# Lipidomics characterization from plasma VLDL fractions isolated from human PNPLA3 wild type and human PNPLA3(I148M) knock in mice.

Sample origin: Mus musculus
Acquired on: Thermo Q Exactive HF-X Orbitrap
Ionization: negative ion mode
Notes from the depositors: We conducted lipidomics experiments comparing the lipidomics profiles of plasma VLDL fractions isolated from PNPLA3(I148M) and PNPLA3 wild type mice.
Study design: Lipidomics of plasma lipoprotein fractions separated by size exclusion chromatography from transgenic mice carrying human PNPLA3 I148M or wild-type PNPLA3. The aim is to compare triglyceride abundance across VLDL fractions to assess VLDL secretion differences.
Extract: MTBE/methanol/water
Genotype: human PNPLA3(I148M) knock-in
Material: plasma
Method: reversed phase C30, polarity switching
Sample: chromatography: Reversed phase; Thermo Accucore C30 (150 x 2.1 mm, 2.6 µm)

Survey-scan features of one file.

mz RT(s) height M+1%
622.8617 10 5.1e4 -
550.9454 10 4.8e4 -
222.8978 10 4.7e4 -
247.7945 11 4.6e4 -
328.9043 13 5.6e4 -
446.9066 14 5.4e4 -
384.9360 15 5.9e4 -
248.7302 17 8.6e4 -
568.8936 17 5.3e4 -
249.0024 18 1.5e5 -
215.8683 18 1.1e5 -
303.9137 18 7.6e4 -
249.2138 18 5.7e4 -
207.9760 19 5.2e4 -
301.5261 21 4.7e4 -
247.1054 23 5.4e4 -
229.0379 23 5.4e4 -
248.9449 23 1.8e5 -
352.8542 25 1.7e5 -
303.9139 25 9.8e4 -
225.0149 25 7.7e4 -
348.8591 25 5.5e4 -
265.0716 27 5.2e4 -
248.8266 30 5.1e4 -
249.1173 32 6.3e4 -
343.9954 33 5.0e4 -
325.1845 35 6.5e4 -
346.8847 35 5.2e4 -
250.9806 35 4.5e4 -
229.0508 37 5.4e4 -
339.9045 38 8.0e4 -
222.8976 38 7.2e4 -
212.9790 38 4.9e4 -
249.1201 38 4.6e4 -
248.9410 39 1.9e5 -
226.9656 39 6.5e4 -
608.8463 39 6.1e4 -
622.8616 40 7.0e4 -
550.8806 40 4.9e4 -
568.8930 40 4.6e4 -
